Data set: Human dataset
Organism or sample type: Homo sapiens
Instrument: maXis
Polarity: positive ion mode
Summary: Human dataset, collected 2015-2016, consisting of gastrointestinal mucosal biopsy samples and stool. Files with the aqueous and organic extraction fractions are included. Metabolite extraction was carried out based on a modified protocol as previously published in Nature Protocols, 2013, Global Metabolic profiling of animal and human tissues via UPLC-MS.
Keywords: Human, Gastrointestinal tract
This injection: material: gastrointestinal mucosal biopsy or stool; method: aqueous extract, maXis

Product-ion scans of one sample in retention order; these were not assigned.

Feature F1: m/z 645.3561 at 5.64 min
<peaks>
102.0638 16,
120.0764 18,
124.0768 36,
133.0819 100,
144.0726 24,
146.0893 19,
149.0849 10,
155.0939 15,
166.0826 32,
175.0930 12,
177.1073 35,
199.1195 16,
265.1553 13,
375.1909 11,
437.2207 10,
482.2415 9,
569.2881 10,
643.6774 14
</peaks>

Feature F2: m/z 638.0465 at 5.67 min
<peaks>
102.0662 11,
110.0694 13,
120.0791 12,
124.0784 27,
129.1014 19,
133.0852 100,
146.0916 25,
155.0934 35,
169.0975 16,
173.1309 11,
177.1114 17,
185.1658 12,
382.1591 11,
501.2798 12,
543.8197 16,
582.0129 15,
582.9981 12,
602.0237 53
</peaks>

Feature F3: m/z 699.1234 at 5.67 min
<peaks>
110.0698 71,
120.0796 100,
128.1056 23,
129.1006 38,
159.1109 23,
169.0967 24,
173.1266 47,
183.1088 23,
185.1279 22,
187.1413 22,
201.1217 52,
209.1012 35,
251.1492 23,
280.1394 32,
298.1324 25,
365.2227 40,
393.2215 29,
394.2200 23
</peaks>

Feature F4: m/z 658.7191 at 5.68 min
<peaks>
120.0803 37,
124.0786 25,
129.1006 31,
133.0853 100,
138.0550 30,
144.0736 47,
146.0894 60,
166.0603 28,
166.0863 42,
173.0911 36,
177.1103 96,
201.0827 33,
210.1124 28,
221.1344 37,
233.1630 42,
253.1116 36,
287.1324 27,
602.0123 37
</peaks>

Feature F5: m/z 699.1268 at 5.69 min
<peaks>
110.0705 71,
120.0796 100,
128.1046 29,
169.0961 46,
173.1254 70,
187.1444 34,
201.1213 56,
209.1001 51,
215.1356 26,
223.1521 25,
280.1368 24,
296.1941 32,
365.2267 29,
393.2231 50,
466.2768 25,
494.2675 31,
506.3035 33,
608.3545 24
</peaks>

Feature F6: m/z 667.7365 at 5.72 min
<peaks>
110.0700 7,
111.0765 6,
120.0801 7,
124.0815 5,
129.1016 15,
133.0856 13,
159.0914 8,
177.1132 6,
185.0930 6,
228.1353 9,
239.1824 6,
258.1413 6,
275.1256 6,
393.9556 11,
477.9839 8,
540.0094 11,
622.0250 100,
623.0252 17
</peaks>

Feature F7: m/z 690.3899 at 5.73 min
<peaks>
102.0660 27,
111.0738 29,
129.1014 83,
133.0848 100,
136.0728 56,
144.0737 39,
155.0820 30,
155.0995 31,
167.1116 23,
177.1123 47,
199.1096 24,
201.1243 24,
231.1728 35,
268.1314 23,
516.2892 25,
540.0081 40,
602.0224 65,
622.0307 27
</peaks>

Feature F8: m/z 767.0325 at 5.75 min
<peaks>
110.0710 43,
120.0810 85,
129.1014 61,
136.0757 29,
166.0849 92,
171.1105 45,
181.1062 37,
185.0948 32,
185.1653 50,
192.0762 22,
199.1073 32,
209.1022 100,
213.1598 28,
221.1114 27,
253.1171 26,
280.1378 48,
282.1442 25,
318.1672 66
</peaks>

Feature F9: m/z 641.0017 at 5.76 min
<peaks>
110.0717 20,
120.0799 100,
129.1012 51,
136.0738 24,
142.0503 22,
159.0908 32,
166.0862 42,
167.0956 17,
185.1666 30,
186.1693 20,
225.1041 18,
228.1331 18,
228.1714 24,
266.1202 21,
284.1307 27,
315.1276 18,
582.0207 18,
602.0253 39
</peaks>

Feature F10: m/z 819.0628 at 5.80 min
<peaks>
104.0519 41,
110.0705 52,
120.0800 100,
121.0863 31,
129.1016 82,
136.0734 47,
159.0886 47,
171.1101 27,
173.0877 29,
181.0588 25,
183.1490 29,
185.0872 49,
189.0843 28,
203.0658 31,
215.1329 25,
221.1090 25,
237.1210 28,
318.1632 48
</peaks>

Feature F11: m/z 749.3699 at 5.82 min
<peaks>
110.0726 33,
115.0897 22,
120.0805 45,
129.1016 100,
136.0751 42,
159.0921 22,
166.0595 20,
170.0599 24,
185.1662 21,
199.1069 33,
211.1429 21,
212.1013 25,
219.0819 23,
239.1517 21,
242.1829 21,
327.1751 24,
358.1408 25,
652.3231 21
</peaks>

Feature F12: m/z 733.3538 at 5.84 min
<peaks>
103.0578 29,
110.0865 25,
120.0804 78,
129.1019 59,
136.0752 100,
157.1341 24,
159.0810 29,
166.0594 32,
173.1329 27,
181.1035 24,
183.1123 24,
187.1458 36,
189.1022 29,
209.0975 26,
213.0852 38,
217.1214 57,
269.1240 26,
298.1405 25
</peaks>

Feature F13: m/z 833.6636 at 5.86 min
<peaks>
110.0703 27,
120.0805 100,
129.1015 91,
130.1031 27,
136.0757 30,
167.0782 30,
171.1113 27,
183.1487 38,
191.1190 30,
197.1665 28,
199.1060 42,
209.1045 54,
209.1669 27,
212.1008 36,
212.1342 31,
215.1385 33,
221.1142 28,
224.1486 35
</peaks>

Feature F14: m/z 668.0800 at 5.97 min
<peaks>
110.0713 17,
120.0801 58,
136.0752 25,
159.0899 22,
166.0858 40,
167.0839 18,
181.1087 19,
192.0772 11,
207.1098 11,
209.1003 48,
253.1173 26,
254.1188 12,
258.1081 11,
280.1384 16,
479.7038 10,
540.0009 11,
622.0267 100,
623.0302 25
</peaks>

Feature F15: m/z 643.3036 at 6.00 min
<peaks>
102.0534 27,
110.0718 43,
120.0790 64,
129.0968 20,
131.0473 26,
136.0734 28,
159.0915 30,
166.0836 100,
177.1135 24,
181.1113 30,
201.1223 31,
209.1035 60,
243.1289 18,
253.1183 28,
266.1353 21,
395.1692 22,
539.2536 20,
602.0172 63
</peaks>

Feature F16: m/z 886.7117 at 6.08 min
<peaks>
110.0730 50,
120.0793 61,
129.1017 100,
130.0638 39,
136.0744 77,
155.0804 37,
159.0917 86,
160.0934 28,
181.0953 29,
199.1805 44,
201.1215 30,
213.0845 28,
226.1523 39,
227.1734 63,
243.1360 29,
286.1346 29,
298.1369 29,
326.2406 33
</peaks>

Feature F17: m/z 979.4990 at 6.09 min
<peaks>
110.0713 20,
120.0800 28,
129.1024 51,
130.0629 24,
155.0828 22,
159.0909 100,
160.0974 46,
200.1018 23,
200.1398 18,
215.1352 25,
217.0971 18,
272.1231 33,
301.1562 23,
318.1823 32,
404.1899 21,
489.2751 18,
517.2760 18,
979.4955 41
</peaks>

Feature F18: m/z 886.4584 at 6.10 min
<peaks>
110.0707 27,
120.0797 23,
129.1020 55,
130.0642 31,
136.0754 44,
155.0812 27,
159.0909 100,
169.1330 28,
171.1133 44,
171.1464 24,
199.1807 41,
213.0879 25,
216.0957 25,
227.1735 45,
268.1292 24,
268.1625 32,
599.2996 23,
750.8362 25
</peaks>

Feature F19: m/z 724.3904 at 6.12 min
<peaks>
110.0718 29,
120.0786 16,
129.1021 21,
159.0903 12,
169.0972 12,
173.1272 15,
215.1398 18,
223.1569 15,
233.1489 25,
240.1318 11,
254.1514 11,
262.1277 18,
280.1389 100,
281.1447 11,
351.1957 11,
365.2265 14,
393.2229 33,
394.2233 14
</peaks>

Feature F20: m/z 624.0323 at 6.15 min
<peaks>
393.9692 3,
413.9760 2,
415.9713 2,
455.9868 2,
475.9913 3,
477.9879 5,
540.0051 13,
558.0148 4,
622.0292 100,
624.0327 2
</peaks>

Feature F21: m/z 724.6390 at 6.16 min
<peaks>
102.0559 40,
110.0712 50,
120.0802 32,
129.1021 73,
132.0785 21,
159.0898 31,
169.0941 24,
171.1116 22,
210.1052 20,
213.0857 21,
221.1286 27,
233.1508 28,
256.1473 21,
270.1403 20,
280.1378 100,
343.2077 21,
393.2212 46,
490.2719 25
</peaks>

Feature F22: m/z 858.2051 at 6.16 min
<peaks>
110.0719 41,
120.0793 65,
129.1017 80,
136.0755 26,
155.0820 23,
159.0927 60,
173.1306 25,
185.1648 24,
199.1027 29,
223.1537 22,
243.1324 26,
262.1270 23,
280.1390 100,
283.1310 25,
298.1349 24,
298.1622 26,
451.2585 22,
647.6608 22
</peaks>

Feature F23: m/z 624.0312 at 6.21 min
<peaks>
393.9701 3,
413.9756 2,
455.9859 2,
475.9937 3,
477.9886 4,
540.0052 11,
558.0150 4,
622.0295 100,
624.0319 2
</peaks>

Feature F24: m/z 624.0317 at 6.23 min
<peaks>
331.9530 2,
393.9692 4,
413.9746 2,
455.9852 2,
475.9923 3,
477.9880 5,
540.0050 13,
558.0143 4,
622.0291 100,
624.0340 2
</peaks>

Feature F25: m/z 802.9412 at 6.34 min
<peaks>
110.0702 64,
120.0816 54,
129.1015 55,
136.0769 100,
157.1325 47,
159.0899 55,
201.1207 66,
209.1035 51,
215.1360 73,
229.1228 34,
233.1500 62,
242.1820 35,
298.1366 38,
314.2108 49,
385.2416 38,
543.3212 35,
607.3456 37,
678.4301 54
</peaks>

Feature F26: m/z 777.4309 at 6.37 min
<peaks>
110.0707 59,
120.0803 100,
129.1032 54,
132.0778 30,
136.0746 68,
155.0820 30,
157.1353 39,
159.0906 56,
169.0958 34,
171.1163 30,
187.1088 29,
231.1695 41,
244.0927 32,
280.1436 33,
296.1971 30,
593.3349 31,
596.3171 28,
707.4244 55
</peaks>

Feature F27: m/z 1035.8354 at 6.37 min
<peaks>
110.0703 29,
120.0799 100,
129.1015 34,
136.0744 33,
153.1024 27,
159.0915 43,
159.1155 20,
183.1465 23,
186.1217 25,
201.1071 38,
205.0945 24,
229.0966 28,
230.1084 40,
251.1045 20,
341.1449 23,
358.1687 20,
376.1679 24,
378.1593 20
</peaks>

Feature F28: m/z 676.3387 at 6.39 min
<peaks>
104.0531 59,
120.0805 21,
129.1019 48,
146.0605 13,
188.0700 100,
203.1210 18,
205.0968 42,
217.0806 31,
242.1852 12,
245.0949 93,
246.0981 13,
276.1332 17,
316.1664 15,
344.1637 38,
364.1487 31,
413.1837 15,
532.2850 29,
542.2242 16
</peaks>

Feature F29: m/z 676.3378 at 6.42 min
<peaks>
104.0529 81,
110.0707 17,
120.0807 22,
129.1015 58,
159.0917 18,
159.1093 16,
188.0691 92,
189.0818 17,
203.1214 23,
205.0961 50,
217.0809 31,
242.1850 20,
245.0954 100,
344.1630 44,
364.1498 26,
413.1827 23,
532.2946 20,
542.2316 28
</peaks>

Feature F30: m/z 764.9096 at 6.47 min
<peaks>
110.0714 75,
120.0788 100,
129.1021 100,
136.0773 62,
155.0780 43,
159.0923 100,
171.0734 45,
173.0904 36,
186.1259 40,
195.1099 38,
213.0840 67,
215.1391 50,
226.1155 40,
226.1516 38,
233.1298 46,
237.1311 64,
240.1322 56,
695.9750 36
</peaks>

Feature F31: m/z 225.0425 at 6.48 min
<peaks>
105.0700 11,
109.0267 11,
133.0138 20,
142.8949 12,
151.0195 15,
152.0301 11,
169.0359 11,
175.9810 11,
191.0000 42,
192.0020 23,
193.0010 13,
194.9912 17,
207.0303 43,
208.0327 28,
209.0098 56,
210.0115 22,
211.0098 18,
225.0414 100
</peaks>

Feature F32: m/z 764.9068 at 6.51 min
<peaks>
110.0706 28,
120.0803 44,
129.1016 100,
136.0735 64,
155.0837 36,
159.0865 27,
173.0891 24,
195.1146 39,
212.1017 32,
213.0825 30,
216.1373 27,
226.1173 24,
226.1534 33,
233.1349 33,
240.1327 23,
243.1306 23,
259.0929 22,
671.3228 22
</peaks>

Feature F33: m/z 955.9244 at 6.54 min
<peaks>
120.0801 60,
129.1006 100,
136.0748 70,
159.0901 27,
166.0616 23,
171.1118 27,
173.1298 31,
187.1045 25,
199.1103 23,
213.0858 26,
217.1297 26,
227.1707 24,
229.1170 27,
237.1336 80,
284.1216 54,
285.1509 27,
451.2640 23,
578.3083 33
</peaks>

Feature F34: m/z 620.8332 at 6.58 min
<peaks>
287.9488 6,
289.9432 6,
290.9272 6,
331.9527 11,
351.9592 12,
353.9533 5,
393.9692 26,
395.9673 6,
413.9759 15,
415.9703 15,
455.9867 21,
457.9824 8,
475.9926 20,
477.9881 56,
478.9857 5,
540.0051 100,
541.0065 12,
558.0144 37
</peaks>

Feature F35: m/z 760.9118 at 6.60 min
<peaks>
102.0535 18,
104.0517 20,
110.0704 24,
120.0803 44,
129.1022 89,
136.0760 19,
172.1153 42,
195.1100 17,
197.1272 21,
215.1394 28,
217.1353 100,
231.0990 20,
240.1334 24,
243.1324 20,
245.1303 33,
344.1804 27,
346.1801 20,
465.2418 25
</peaks>

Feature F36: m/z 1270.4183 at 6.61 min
<peaks>
110.0737 33,
120.0796 100,
129.1015 54,
136.0745 85,
189.1220 39,
201.1211 48,
219.1121 35,
226.1532 34,
280.1611 37,
284.1263 42,
649.8433 34,
656.8470 43,
684.6159 42,
684.8615 44,
712.8890 42,
713.1289 32,
730.8867 41,
1270.4258 36
</peaks>

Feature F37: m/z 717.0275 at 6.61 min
<peaks>
102.0563 20,
110.0704 23,
111.0725 26,
120.0803 54,
129.0649 24,
129.1017 100,
136.0774 32,
159.0912 26,
171.0759 20,
175.1197 19,
183.1501 20,
185.1296 19,
185.1609 19,
187.1429 29,
197.1245 20,
221.1318 20,
241.1049 19,
253.1006 20
</peaks>

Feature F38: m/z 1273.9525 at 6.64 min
<peaks>
104.0529 39,
120.0803 96,
129.1008 100,
136.0748 70,
157.1344 56,
183.1102 35,
189.1239 47,
200.1005 36,
217.0836 47,
226.1186 35,
284.1232 40,
397.2103 34,
624.8230 41,
656.5895 41,
684.8578 35,
713.3832 39,
974.1809 40,
1170.0297 36
</peaks>

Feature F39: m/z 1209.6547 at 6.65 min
<peaks>
102.0560 43,
110.0717 47,
120.0797 100,
129.1024 72,
136.0743 58,
141.0997 49,
169.1032 39,
185.0910 45,
185.1642 49,
189.1188 75,
203.1075 43,
211.1399 56,
249.1576 44,
284.1248 68,
655.4010 40,
656.3346 53,
656.5857 61,
841.7684 41
</peaks>

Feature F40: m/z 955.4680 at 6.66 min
<peaks>
110.0725 26,
120.0797 55,
121.0811 38,
129.1009 100,
136.0750 27,
141.1044 21,
159.0904 58,
201.1208 30,
218.1388 21,
226.1189 21,
240.1351 23,
275.1293 21,
297.1696 28,
312.1538 24,
356.1453 27,
477.2453 30,
578.3341 26,
823.5162 23
</peaks>

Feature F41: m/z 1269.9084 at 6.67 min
<peaks>
110.0702 48,
120.0814 100,
129.1028 66,
132.1019 61,
136.0732 72,
143.1182 50,
167.0813 50,
183.1478 57,
189.1216 44,
201.1224 44,
242.1573 42,
284.1239 82,
656.5872 38,
656.8360 34,
657.0866 35,
684.8601 52,
713.3856 45,
912.4860 37
</peaks>

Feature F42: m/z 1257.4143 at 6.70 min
<peaks>
110.0722 42,
115.0828 22,
120.0807 100,
129.1000 53,
136.0742 39,
141.1019 23,
157.0972 23,
157.1306 23,
183.1497 41,
189.1227 30,
191.1174 23,
201.1199 31,
221.1302 22,
226.1516 22,
231.1201 25,
277.1567 23,
284.1231 73,
685.1146 24
</peaks>

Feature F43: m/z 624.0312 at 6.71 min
<peaks>
393.9695 3,
455.9866 3,
475.9927 3,
477.9891 5,
540.0050 13,
558.0148 4,
622.0299 100
</peaks>

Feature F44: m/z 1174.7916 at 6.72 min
<peaks>
103.0524 26,
104.0523 24,
110.0722 50,
120.0803 79,
129.1016 100,
136.0741 42,
189.1240 26,
203.1022 27,
211.1488 26,
216.0968 28,
226.1172 41,
242.1489 30,
264.1400 24,
284.1226 48,
285.1245 29,
462.1967 28,
604.0615 27,
625.0791 31
</peaks>

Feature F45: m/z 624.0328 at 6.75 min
<peaks>
393.9693 4,
455.9865 3,
475.9927 3,
477.9885 5,
540.0055 11,
558.0155 4,
622.0299 100,
624.0323 2
</peaks>

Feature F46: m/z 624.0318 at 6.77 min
<peaks>
393.9696 2,
455.9852 2,
475.9922 2,
477.9887 4,
540.0054 10,
558.0155 4,
622.0297 100,
624.0327 3
</peaks>

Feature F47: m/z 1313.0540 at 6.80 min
<peaks>
110.0705 37,
120.0801 100,
121.0842 23,
129.1010 74,
132.1041 29,
136.0750 67,
152.0563 34,
189.1237 28,
198.1255 22,
226.1183 28,
226.1535 28,
284.1228 36,
302.2106 24,
656.5801 38,
684.6061 43,
684.8583 43,
730.8874 29,
875.4537 25
</peaks>

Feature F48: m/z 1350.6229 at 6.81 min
<peaks>
101.0698 30,
110.0686 31,
120.0800 100,
129.1036 48,
136.0742 67,
189.1221 78,
226.1519 25,
284.1225 57,
302.2039 28,
369.2135 34,
453.2504 25,
649.5739 26,
656.5869 54,
684.8740 27,
743.3497 27,
912.4875 27,
912.8215 31,
913.1407 25
</peaks>

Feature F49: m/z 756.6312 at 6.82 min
<peaks>
110.0714 98,
120.0802 81,
129.1019 100,
136.0747 90,
157.1313 19,
159.0909 43,
166.0602 24,
167.0833 19,
171.1111 22,
183.1127 19,
185.0930 27,
185.1647 28,
186.1239 31,
201.1226 26,
209.1019 30,
213.0858 32,
237.1327 20,
284.1264 23
</peaks>

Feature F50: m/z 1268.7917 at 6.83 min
<peaks>
110.0722 47,
120.0794 100,
129.1019 58,
136.0762 79,
167.0780 36,
191.1177 56,
201.1235 37,
203.1017 33,
226.1156 30,
282.1462 27,
284.1258 52,
649.5814 51,
656.5883 46,
656.8454 30,
678.3652 28,
685.3518 38,
804.0736 30,
912.4703 28
</peaks>

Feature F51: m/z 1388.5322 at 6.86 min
<peaks>
110.0695 38,
120.0809 100,
129.1021 76,
136.0747 73,
152.0591 65,
200.1050 34,
211.1428 32,
226.1579 28,
284.1229 99,
324.1292 37,
649.3376 29,
651.3434 29,
656.5886 29,
656.8358 33,
730.8899 30,
875.1342 46,
912.8099 29,
974.1796 30
</peaks>

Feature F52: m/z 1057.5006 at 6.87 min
<peaks>
110.0713 51,
120.0805 78,
129.1018 100,
159.0876 68,
215.1398 40,
244.0905 83,
245.0940 39,
259.0910 50,
277.0993 65,
316.1717 40,
344.1620 71,
355.1182 46,
373.1354 41,
391.1399 71,
520.1912 62,
707.3021 63,
780.3391 50,
820.3826 47
</peaks>

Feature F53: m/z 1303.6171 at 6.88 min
<peaks>
110.0708 25,
120.0796 100,
129.0654 35,
129.1020 78,
136.0763 65,
185.1270 26,
191.1162 31,
201.1224 25,
204.0876 21,
232.0799 24,
237.1352 27,
258.1165 22,
284.1216 76,
324.1304 22,
632.3456 22,
684.8624 30,
685.1084 27,
785.1641 24
</peaks>

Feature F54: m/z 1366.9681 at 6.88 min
<peaks>
110.0697 29,
120.0800 100,
129.1014 52,
136.0761 65,
185.0886 32,
189.1237 75,
200.1042 37,
204.0865 28,
219.1156 30,
226.1156 33,
284.1273 49,
632.0757 30,
656.3500 28,
685.1100 29,
785.6821 29,
805.0784 32,
875.1237 35,
875.4611 37
</peaks>

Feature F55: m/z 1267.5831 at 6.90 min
<peaks>
110.0716 44,
120.0794 100,
129.1014 74,
132.0998 41,
136.0766 75,
159.0867 31,
168.0665 33,
189.1236 77,
219.1110 41,
226.1179 44,
231.0998 41,
284.1225 50,
293.1171 34,
324.1289 32,
344.1614 51,
650.1029 32,
875.4431 32,
1115.3511 36
</peaks>

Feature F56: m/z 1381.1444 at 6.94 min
<peaks>
120.0802 90,
129.1024 75,
132.1015 44,
136.0762 70,
147.0752 53,
189.1219 49,
246.1419 71,
247.1077 42,
284.1248 84,
285.1269 44,
344.1653 48,
409.2132 45,
560.2455 46,
684.8542 47,
685.1193 50,
707.3014 100,
974.1862 43,
1168.4723 51
</peaks>

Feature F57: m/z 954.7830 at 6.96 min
<peaks>
104.0531 26,
120.0802 41,
129.1016 35,
136.0752 71,
159.0912 56,
228.1329 19,
230.1138 100,
231.0972 81,
244.0921 17,
245.0947 54,
246.0991 21,
248.1225 55,
258.1073 27,
344.1611 45,
387.1568 20,
413.1813 19,
542.2276 29,
707.3064 27
</peaks>

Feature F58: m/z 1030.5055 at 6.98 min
<peaks>
104.0533 29,
120.0811 36,
130.0647 26,
147.1124 26,
159.0912 100,
233.1627 16,
244.0908 15,
245.0949 69,
316.1672 14,
344.1624 47,
347.2274 46,
475.2860 58,
542.2258 35,
560.2382 18,
574.3517 28,
667.3351 16,
707.3041 23,
737.4194 18
</peaks>

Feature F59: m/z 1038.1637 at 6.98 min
<peaks>
103.0525 23,
104.0525 47,
105.0569 26,
120.0785 30,
129.1013 26,
130.0881 22,
147.1151 25,
159.0923 40,
209.0529 25,
217.0768 24,
245.0948 100,
246.0945 21,
313.1478 27,
344.1635 35,
347.2275 41,
458.2712 26,
475.2849 23,
1038.1687 34
</peaks>

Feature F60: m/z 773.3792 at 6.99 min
<peaks>
104.0535 54,
110.0705 78,
120.0824 82,
129.1028 100,
136.0762 59,
159.0912 79,
169.0942 33,
173.1255 50,
203.1191 34,
213.1234 46,
217.1395 34,
226.1154 32,
235.1076 39,
240.1254 38,
245.0970 57,
344.1625 63,
405.2064 42,
634.2940 32
</peaks>

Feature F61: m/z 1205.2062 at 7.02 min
<peaks>
102.0557 28,
110.0716 27,
120.0793 67,
129.1023 64,
136.0758 34,
143.1197 30,
212.1010 28,
226.0844 32,
229.1158 26,
242.1470 30,
244.0914 100,
246.1087 34,
302.1002 26,
357.1392 55,
470.2227 69,
529.2358 27,
581.2770 37,
649.5928 26
</peaks>

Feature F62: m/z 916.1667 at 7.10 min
<peaks>
102.0564 31,
110.0715 20,
120.0800 100,
129.1020 62,
136.0744 29,
143.1175 28,
159.0913 60,
170.1343 21,
185.0927 24,
186.0852 17,
187.0910 18,
200.1387 28,
213.0875 34,
217.1344 26,
229.1134 17,
272.1581 22,
310.1150 18,
368.2296 18
</peaks>

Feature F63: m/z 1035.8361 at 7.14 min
<peaks>
110.0702 42,
120.0800 51,
130.0649 49,
136.0745 40,
159.0922 100,
160.0939 39,
243.1389 22,
245.0944 63,
246.1792 22,
344.1651 46,
347.2280 37,
413.1847 24,
490.2849 29,
491.2864 22,
542.2225 39,
707.3079 25,
752.4158 23,
820.3893 23
</peaks>

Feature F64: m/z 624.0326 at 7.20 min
<peaks>
393.9692 3,
413.9748 3,
415.9721 2,
455.9873 3,
475.9923 3,
477.9883 5,
540.0057 12,
558.0153 4,
622.0290 100,
624.0322 2
</peaks>

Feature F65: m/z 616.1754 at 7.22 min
<peaks>
132.0824 1,
193.0519 1,
389.3967 1,
483.0674 1,
498.1479 5,
535.9261 2,
540.0329 2,
554.1399 1,
555.1693 3,
556.1682 2,
557.1609 34,
558.0069 1,
558.1635 10,
559.1681 2,
598.1715 2,
601.1477 1,
614.1783 11,
616.1742 100
</peaks>

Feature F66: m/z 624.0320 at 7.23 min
<peaks>
331.9512 2,
393.9695 4,
413.9752 3,
455.9852 2,
475.9912 3,
477.9877 5,
540.0044 11,
558.0146 4,
622.0291 100,
624.0327 2
</peaks>

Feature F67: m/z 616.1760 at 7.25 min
<peaks>
498.1469 3,
499.1543 1,
543.1483 1,
555.1641 4,
556.1669 2,
557.1627 39,
558.1647 15,
559.1655 3,
614.1776 6,
616.1760 100
</peaks>

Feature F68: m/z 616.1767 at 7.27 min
<peaks>
498.1477 4,
499.1526 1,
543.1476 1,
555.1678 3,
556.1689 1,
557.1634 49,
558.1658 17,
559.1677 3,
614.1797 6,
616.1771 100
</peaks>

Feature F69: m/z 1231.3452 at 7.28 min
<peaks>
129.1027 6,
136.0716 3,
284.1241 3,
498.1461 6,
571.1767 23,
572.1786 14,
597.1577 6,
598.1654 3,
613.1740 5,
614.1766 5,
615.1672 100,
615.2633 4,
616.1699 53,
617.1758 17,
618.1866 5,
1213.3453 3,
1229.3472 5,
1231.3435 32
</peaks>

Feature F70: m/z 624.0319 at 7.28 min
<peaks>
393.9697 3,
415.9700 2,
455.9857 3,
475.9926 4,
477.9885 5,
540.0056 13,
558.0155 3,
622.0296 100,
624.0308 2
</peaks>

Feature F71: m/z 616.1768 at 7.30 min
<peaks>
498.1487 4,
499.1522 1,
543.1483 1,
555.1663 3,
556.1681 1,
557.1628 43,
558.1651 14,
559.1674 3,
614.1793 6,
616.1766 100
</peaks>

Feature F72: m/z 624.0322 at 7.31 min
<peaks>
393.9703 2,
415.9711 2,
455.9857 2,
475.9925 2,
477.9885 5,
540.0048 11,
558.0142 4,
622.0291 100,
624.0313 2
</peaks>

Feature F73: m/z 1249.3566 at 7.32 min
<peaks>
120.0794 9,
156.8570 8,
157.1384 10,
183.1459 8,
244.9317 8,
331.1127 8,
571.1733 21,
615.1669 100,
616.1732 63,
617.1794 30,
622.7106 8,
1015.5369 8,
1040.9495 8,
1230.3403 9,
1231.3425 36,
1232.3551 26,
1233.3469 18,
1234.3580 11
</peaks>

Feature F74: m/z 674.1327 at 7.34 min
<peaks>
120.0837 11,
227.1151 8,
406.1894 8,
521.1359 21,
524.2881 8,
539.1434 11,
557.1589 19,
558.1606 8,
594.1706 20,
612.1707 11,
613.1725 11,
614.1780 16,
616.1740 100,
617.1788 61,
618.1849 14,
638.1517 10,
656.1610 26,
657.1664 10
</peaks>
